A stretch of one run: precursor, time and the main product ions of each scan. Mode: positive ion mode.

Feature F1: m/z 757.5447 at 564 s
{"MZ": [405.285,404.284,403.281,378.268,377.265],
 "i": [3,24,100,5,26]}

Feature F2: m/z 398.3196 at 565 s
{"MZ": [378.242,377.233,359.227,335.227,321.278,303.266,177.008,131.084,121.097,119.085,113.059,109.099,98.973,95.082],
 "i": [25,72,100,19,54,27,16,20,23,17,30,31,25,17]}

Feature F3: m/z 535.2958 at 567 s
{"MZ": [535.303,533.389,533.291,458.294,381.307,369.319,359.223,311.219,256.266,251.183,247.179,222.075,210.131,157.098],
 "i": [100,9,5,6,9,5,6,15,6,6,6,5,5,5]}

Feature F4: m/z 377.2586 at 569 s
{"MZ": [370.238,351.221,317.244,296.265,295.263,295.202,174.990,159.120,125.021,119.084,114.063,113.057,95.045,87.046],
 "i": [4,12,12,8,70,5,6,5,15,8,5,100,9,4]}

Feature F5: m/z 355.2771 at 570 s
{"MZ": [296.266,295.262,278.255,277.251,119.083,114.062,113.058,109.064,105.067,96.051,95.048,91.052],
 "i": [3,17,9,39,2,8,100,2,2,3,52,3]}

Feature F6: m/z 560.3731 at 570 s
{"MZ": [411.202,309.168,296.265,295.263,278.255,277.252,211.068,209.082,199.042,197.047,187.025,183.030,173.010,113.058],
 "i": [10,8,6,20,21,100,6,12,7,17,10,14,12,16]}

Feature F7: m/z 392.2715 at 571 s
{"MZ": [375.269,374.269,348.289,239.237,220.095,164.032,154.050,138.052,137.041,136.038,110.058,109.100,108.043,95.084],
 "i": [3,15,4,4,3,2,9,4,7,100,6,3,18,2]}

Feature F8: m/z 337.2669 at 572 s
{"MZ": [278.247,277.251,149.134,135.114,119.084,109.101,105.073,97.099,97.057,96.049,95.047,79.055],
 "i": [9,89,8,8,10,6,6,8,5,8,100,12]}

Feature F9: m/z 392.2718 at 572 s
{"MZ": [375.273,374.268,348.288,239.237,220.096,164.034,154.049,138.054,137.041,136.038,110.058,109.098,108.043,95.084],
 "i": [3,17,4,4,3,3,11,4,7,100,8,3,16,3]}

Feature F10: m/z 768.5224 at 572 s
{"MZ": [415.279,394.283,393.283,392.278,392.223,379.277,378.269,377.266,375.274,374.266,277.247,136.038,125.020],
 "i": [5,2,20,100,5,3,15,61,2,7,2,7,2]}

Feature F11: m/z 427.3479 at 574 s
{"MZ": [409.346,215.178,203.177,201.162,189.161,187.147,177.162,175.147,161.130,147.116,133.101,121.099,119.083,107.084],
 "i": [46,86,48,100,82,28,41,64,38,46,42,30,47,44]}

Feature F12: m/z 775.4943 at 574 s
{"MZ": [420.279,419.281,404.287,403.280,401.252,400.253,399.249,397.282,396.275,395.276,393.279,392.275,378.268,377.268],
 "i": [2,6,3,57,4,23,100,2,5,13,3,16,4,10]}

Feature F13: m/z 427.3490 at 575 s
{"MZ": [409.346,215.178,203.180,201.163,189.162,187.147,177.163,175.146,161.131,159.116,147.116,145.100,133.101,119.084],
 "i": [28,71,36,100,67,44,43,63,44,35,43,34,32,31]}

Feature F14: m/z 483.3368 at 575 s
{"MZ": [481.363,466.343,465.338,409.354,391.333,319.190,287.103,227.175,209.077,203.177,185.133,177.173,123.080,81.069],
 "i": [27,20,100,23,15,16,14,14,18,22,22,13,16,14]}

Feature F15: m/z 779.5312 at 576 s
{"MZ": [499.308,405.297,404.283,403.281,401.260,400.252,399.251,399.179,396.283,395.273,392.285,207.093,184.073,133.064],
 "i": [3,17,14,100,5,18,69,3,4,6,3,3,3,4]}

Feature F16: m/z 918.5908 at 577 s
{"MZ": [882.591,864.574,846.569,526.314,509.307,508.302,492.299,491.296,490.294,357.276,338.254,337.253,319.241,236.090],
 "i": [4,4,4,7,4,14,7,35,100,5,6,27,4,4]}

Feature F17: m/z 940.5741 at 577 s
{"MZ": [557.283,555.269,548.292,491.308,487.375,486.361,485.357,485.299,481.365,479.356,427.367,209.115,197.079,137.056],
 "i": [28,24,39,26,26,36,100,27,32,31,45,25,29,26]}

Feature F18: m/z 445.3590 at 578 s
{"MZ": [427.358,231.137,219.137,206.124,205.121,203.105,191.105,189.091,177.091,175.108,166.092,165.090,163.110,149.095],
 "i": [7,10,6,8,36,18,24,10,15,7,15,100,11,35]}

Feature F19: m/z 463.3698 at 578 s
{"MZ": [427.357,231.136,219.137,217.121,205.122,203.106,191.105,189.091,177.090,175.111,166.094,165.090,163.110,149.095],
 "i": [15,8,10,5,28,13,16,5,16,6,12,100,9,11]}

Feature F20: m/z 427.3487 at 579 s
{"MZ": [219.138,205.121,203.105,191.106,189.090,187.111,177.090,175.111,166.093,165.090,163.111,149.095,137.095,109.099],
 "i": [5,15,9,15,5,3,16,7,10,100,9,13,8,3]}

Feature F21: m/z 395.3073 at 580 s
{"MZ": [395.313,393.285,379.319,240.179,209.078,199.018,152.054,137.039,136.036,135.114,124.072,115.845,108.043,93.070],
 "i": [100,5,8,8,6,5,5,6,22,7,5,5,6,5]}

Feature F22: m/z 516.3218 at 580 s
{"MZ": [239.074,238.070,196.061,179.052,178.049,161.044,160.038,144.056,135.063,134.059,132.042],
 "i": [4,39,13,9,100,3,44,2,4,31,10]}

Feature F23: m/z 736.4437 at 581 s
{"MZ": [605.406,428.365,310.084,309.094,308.091,291.062,245.060,233.060,181.044,180.051,179.047,166.095,165.090,162.020],
 "i": [5,6,4,13,100,7,5,23,6,4,78,8,63,24]}

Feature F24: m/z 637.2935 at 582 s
{"MZ": [583.245,582.248,581.242,527.186,526.179,525.179,469.118,394.086,393.087,338.025,337.024,295.110,239.046,147.116],
 "i": [7,28,100,3,10,41,9,8,48,5,41,3,7,12]}

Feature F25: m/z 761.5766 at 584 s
{"MZ": [446.295,445.293,405.290,404.285,403.281,382.300,381.296],
 "i": [4,4,4,25,100,14,50]}

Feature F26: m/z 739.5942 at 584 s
{"MZ": [383.308,382.301,382.257,381.297,321.272,308.093,233.058,179.047,166.094,165.092,162.021],
 "i": [4,27,3,100,2,11,3,9,3,7,7]}

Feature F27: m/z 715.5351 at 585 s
{"MZ": [404.284,403.281,337.262,336.259,335.255],
 "i": [4,29,3,18,100]}

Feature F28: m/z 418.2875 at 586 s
{"MZ": [418.291,400.285,260.127,250.110,246.113,236.089,218.078,204.062,180.032,154.049,152.032,136.038,134.023,108.042],
 "i": [20,13,11,10,8,11,8,13,11,24,15,100,8,22]}

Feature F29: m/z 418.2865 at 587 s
{"MZ": [400.285,264.122,250.107,246.112,236.091,232.097,218.082,204.066,180.028,154.048,152.033,137.041,136.039,108.042],
 "i": [10,6,7,8,9,16,15,14,9,22,32,9,100,9]}

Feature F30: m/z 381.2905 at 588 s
{"MZ": [322.281,321.278,303.268,285.266,145.104,139.079,135.117,131.083,114.062,113.059,109.099,107.081,95.085,95.047],
 "i": [8,14,8,7,7,7,16,9,8,100,9,8,9,42]}

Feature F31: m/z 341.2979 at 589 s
{"MZ": [173.007,165.044,151.144,137.134,123.116,111.116,110.101,109.100,97.095,95.084,93.069,85.065,81.069,79.052],
 "i": [3,5,5,9,18,5,8,61,6,100,5,3,23,11]}

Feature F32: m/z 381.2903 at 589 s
{"MZ": [321.279,303.270,239.197,221.188,163.108,131.086,121.101,114.060,113.058,109.100,107.044,95.078,95.047,93.069],
 "i": [10,12,7,6,5,6,5,14,100,9,8,7,36,10]}

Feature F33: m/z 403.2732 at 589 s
{"MZ": [344.256,343.257,321.279,211.964,166.081,151.981,137.060,125.019,124.115,122.104,120.078,115.965,113.059,95.052],
 "i": [15,19,27,19,21,18,15,21,17,18,82,20,100,31]}

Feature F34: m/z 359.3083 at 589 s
{"MZ": [281.283,263.273,151.150,137.131,124.119,123.115,111.115,109.099,97.099,96.087,95.083,93.068,83.080,81.068],
 "i": [11,6,4,7,3,22,5,65,9,13,100,8,3,15]}

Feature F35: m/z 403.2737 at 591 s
{"MZ": [191.105,181.119,177.091,163.076,151.076,149.094,138.063,137.058,135.119,131.084,125.019,113.059,95.083,95.047],
 "i": [11,5,31,12,5,5,10,100,5,8,12,36,5,8]}

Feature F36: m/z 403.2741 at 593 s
{"MZ": [192.111,191.106,178.093,177.090,163.074,151.075,149.096,138.062,137.058,121.063,109.062],
 "i": [2,15,5,30,12,4,4,11,100,3,6]}

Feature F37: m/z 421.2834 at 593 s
{"MZ": [419.304,401.331,400.336,331.213,178.095,177.089,175.076,154.049,152.036,150.070,144.081,138.064,137.058,136.039],
 "i": [15,33,28,17,25,100,14,17,20,19,20,35,51,64]}

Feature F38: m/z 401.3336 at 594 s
{"MZ": [191.106,178.093,177.090,163.074,151.074,149.094,138.062,137.058,109.063],
 "i": [12,4,31,11,4,3,8,100,5]}

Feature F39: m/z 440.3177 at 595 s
{"MZ": [422.313,306.281,305.281,303.265,228.109,200.077,199.070,191.003,178.999,160.049,159.036,158.032,147.115,121.103],
 "i": [4,9,54,4,3,3,12,3,3,17,11,100,4,3]}

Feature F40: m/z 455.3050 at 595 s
{"MZ": [455.309,437.302,397.330,191.040,175.038,174.020,173.021,165.090,85.024],
 "i": [22,5,3,2,5,7,100,9,5]}

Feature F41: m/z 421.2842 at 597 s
{"MZ": [419.296,401.337,401.296,400.333,331.209,178.095,177.091,152.034,138.064,137.058,137.042,136.039,108.043,95.085],
 "i": [21,23,12,16,26,20,50,33,25,40,24,100,27,14]}

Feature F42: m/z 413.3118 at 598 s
{"MZ": [413.315,395.308,315.211,300.184,297.198,285.229,271.211,270.209,253.194,200.126,199.125,187.121,161.134,151.077],
 "i": [100,43,30,25,14,32,19,29,31,11,16,41,14,11]}

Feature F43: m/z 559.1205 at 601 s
{"MZ": [556.405,357.070,356.067,301.059,300.059,299.060,288.005,287.006,285.013,227.041,226.042,225.049,224.063,223.062],
 "i": [36,100,60,49,34,41,39,68,54,50,39,87,67,55]}

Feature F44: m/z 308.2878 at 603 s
{"MZ": [252.230,235.205,218.875,200.861,184.885,184.204,182.153,154.121,145.094,140.106,133.100,109.100,107.073,95.085],
 "i": [100,39,24,23,29,38,37,24,24,49,37,37,28,27]}

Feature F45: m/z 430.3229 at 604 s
{"MZ": [204.060,166.085,161.130,151.074,150.100,149.131,149.096,149.056,139.111,133.101,131.040,121.082,120.080,103.054],
 "i": [2,31,2,2,3,3,5,4,3,3,3,12,100,6]}

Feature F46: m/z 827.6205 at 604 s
{"MZ": [755.594,429.294,400.328,399.325,383.327,382.320,381.316,379.291,363.305,358.280,357.277,253.196,215.177,166.083],
 "i": [7,12,11,33,6,27,100,7,15,9,23,7,8,8]}

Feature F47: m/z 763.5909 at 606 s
{"MZ": [408.315,407.312,381.287,380.284,379.282,355.261],
 "i": [12,50,3,21,100,2]}

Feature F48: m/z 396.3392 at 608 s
{"MZ": [265.253,247.247,173.008,135.114,133.103,132.100,123.076,121.095,109.099,107.083,97.101,95.081,86.094,83.082],
 "i": [10,6,7,21,9,100,6,18,6,7,10,8,80,6]}

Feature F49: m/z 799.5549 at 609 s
{"MZ": [448.306,447.311,444.281,443.278,419.336,418.332,407.313,387.287,383.257,380.289,379.283,377.299,184.072,123.035],
 "i": [4,35,31,100,5,31,18,4,12,5,31,5,14,4]}

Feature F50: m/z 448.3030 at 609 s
{"MZ": [387.289,305.302,245.217,219.137,191.180,165.088,161.132,152.032,150.097,149.137,149.096,123.119,121.097,109.099],
 "i": [19,4,4,4,4,10,5,5,10,5,100,6,8,8]}

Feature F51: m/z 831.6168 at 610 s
{"MZ": [449.312,448.311,447.308,444.280,443.278,408.316,407.312,387.287],
 "i": [4,25,100,3,4,5,23,3]}

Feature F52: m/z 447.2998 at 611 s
{"MZ": [388.287,387.287,205.122,165.091,152.033,151.071,150.098,149.130,149.095,123.113,119.085,109.101,107.086,95.085],
 "i": [6,16,5,15,6,4,9,6,100,4,4,7,5,8]}

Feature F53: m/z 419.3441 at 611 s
{"MZ": [419.347,400.333,273.223,255.208,191.107,178.093,177.090,163.075,161.132,152.032,149.095,138.065,137.058,136.047],
 "i": [5,5,5,6,26,9,83,15,5,5,5,19,100,10]}

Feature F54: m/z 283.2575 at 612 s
{"MZ": [177.163,163.147,149.132,135.115,125.097,121.100,111.080,109.100,107.084,97.099,97.062,95.083,93.069,91.053],
 "i": [18,25,30,100,18,72,26,44,100,27,38,52,66,23]}

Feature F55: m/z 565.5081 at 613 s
{"MZ": [529.497,266.255,265.252,248.245,247.241,191.178,177.163,163.147,149.131,139.111,135.115,121.100,109.100,95.084],
 "i": [14,18,100,14,63,14,16,17,28,16,38,26,17,15]}

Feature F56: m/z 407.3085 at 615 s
{"MZ": [407.305,405.297,388.284,340.230,339.220,137.041,136.038,121.097,119.085,109.098,107.083,105.068,95.083,93.066],
 "i": [17,11,11,8,24,9,100,11,8,14,9,10,11,15]}

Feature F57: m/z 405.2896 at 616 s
{"MZ": [388.283,359.161,357.232,339.217,206.084,138.056,136.038,135.116,121.101,108.044,107.085,105.070,95.083,93.066],
 "i": [33,14,18,70,16,16,100,23,17,18,20,34,25,19]}

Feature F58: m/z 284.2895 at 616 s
{"MZ": [153.124,149.133,135.114,121.099,116.106,111.114,109.101,107.084,102.090,97.099,97.062,95.083,93.068,79.053],
 "i": [29,44,100,74,33,30,30,99,46,37,56,67,50,28]}

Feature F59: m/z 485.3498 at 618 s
{"MZ": [483.342,482.419,482.366,339.215,295.151,251.119,223.095,219.186,209.084,205.089,203.096,203.057,179.060,159.006],
 "i": [100,12,7,12,7,7,6,6,9,7,6,7,7,7]}

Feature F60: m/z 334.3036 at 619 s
{"MZ": [334.308,278.247,196.169,182.154,168.140,166.120,154.120,135.114,121.101,109.100,109.066,107.082,98.057,95.082],
 "i": [100,5,9,6,6,7,14,9,8,5,7,9,6,11]}

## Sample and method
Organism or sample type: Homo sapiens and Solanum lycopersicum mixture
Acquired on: maXis
Extract: 70/30 methanol/water, SPE Oasis HLB
Serum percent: 0
Material: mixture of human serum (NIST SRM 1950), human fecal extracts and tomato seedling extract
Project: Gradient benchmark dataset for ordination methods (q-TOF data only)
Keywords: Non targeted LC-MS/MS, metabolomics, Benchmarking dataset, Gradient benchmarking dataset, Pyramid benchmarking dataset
